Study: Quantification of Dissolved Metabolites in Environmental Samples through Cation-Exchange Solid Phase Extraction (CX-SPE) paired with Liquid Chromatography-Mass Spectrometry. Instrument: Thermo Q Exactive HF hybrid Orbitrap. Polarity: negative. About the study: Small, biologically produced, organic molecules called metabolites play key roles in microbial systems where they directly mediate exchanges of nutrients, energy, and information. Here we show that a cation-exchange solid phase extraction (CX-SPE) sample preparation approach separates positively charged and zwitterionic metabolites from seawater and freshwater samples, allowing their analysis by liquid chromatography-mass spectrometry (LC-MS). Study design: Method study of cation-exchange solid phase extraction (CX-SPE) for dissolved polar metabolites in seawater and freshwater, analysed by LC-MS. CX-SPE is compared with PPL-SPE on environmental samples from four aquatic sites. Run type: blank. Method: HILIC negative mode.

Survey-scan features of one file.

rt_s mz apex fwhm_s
729 135.019 3.9e4 83
729 176.057 3.7e4 27
730 125.899 7.5e4 45
731 181.014 1.4e5 12
731 84.990 3.8e4 22
732 122.035 2.8e5 4
732 114.935 1.1e5 12
732 174.961 9.4e4 20
732 158.046 7.3e4 9
732 180.077 5.8e4 27
732 78.958 4.3e4 28
732 252.101 3.7e4 11
733 61.017 1.4e5 7
733 428.851 6.0e4 38
734 199.018 1.0e5 7
734 322.887 8.7e4 28
734 268.902 3.9e4 13
734 127.896 3.7e4 27
735 159.030 5.8e4 25
735 256.086 4.9e4 10
735 141.066 4.5e4 20
735 171.102 3.8e4 10
736 72.992 1.3e5 4
736 61.115 1.2e5 14
736 153.030 6.4e4 6
736 176.046 5.4e4 34
736 141.030 4.5e4 32
736 246.898 4.4e4 49
737 114.935 1.1e5 4
737 417.976 3.9e4 49
739 199.007 3.9e4 5
740 212.017 6.1e4 11
740 113.023 4.6e4 24
740 84.044 4.3e4 37
741 66.009 2.8e5 12
741 137.940 2.2e5 112
741 61.027 7.9e4 29
741 74.961 5.0e4 35
742 139.937 4.7e4 20
744 158.035 6.1e4 22
744 61.115 1.4e5 6
744 92.927 4.6e4 61
744 93.017 3.8e4 24
745 122.035 2.7e5 5
745 78.966 2.0e5 61
745 166.014 9.4e4 15
745 169.052 7.5e4 14
745 200.057 7.3e4 12
745 155.036 6.5e4 10
745 211.074 6.5e4 21
745 182.047 6.4e4 7
745 147.056 5.7e4 12
745 241.085 5.5e4 6
745 158.055 5.4e4 12
745 122.024 5.0e4 17
745 199.062 4.8e4 5
745 242.105 4.8e4 28
745 148.062 4.8e4 20
745 215.094 4.5e4 14
745 132.020 4.4e4 26
745 255.100 4.4e4 45
745 240.089 4.4e4 10
745 199.073 4.2e4 17
745 246.100 4.2e4 11
745 167.053 3.9e4 40
745 226.109 3.7e4 18
745 232.084 3.6e4 25
747 90.009 2.8e5 6
747 144.056 1.8e5 8
747 146.072 1.6e5 6
747 172.062 1.4e5 7
747 201.078 1.2e5 6
747 202.073 1.2e5 6
747 119.024 1.1e5 7
747 216.089 1.1e5 9
747 183.067 1.0e5 6
747 89.013 1.0e5 7
747 225.089 9.5e4 6
747 210.079 9.2e4 6
747 191.094 7.8e4 8
747 176.082 5.6e4 9
747 217.072 4.2e4 34
747 156.951 3.8e4 4
748 61.017 1.4e5 14
748 115.039 8.6e4 59
748 137.046 4.4e4 25
749 116.959 7.2e4 39
750 160.949 4.1e4 12
755 162.030 4.4e4 9
756 122.035 2.2e5 7
756 139.006 1.5e5 21
756 141.000 1.4e5 20
756 61.115 1.2e5 13
756 129.018 5.8e4 18
756 151.051 5.5e4 66
757 391.124 1.3e5 12
757 212.133 7.3e4 27
757 374.128 4.3e4 11
757 381.204 3.9e4 28
758 481.096 1.0e5 11
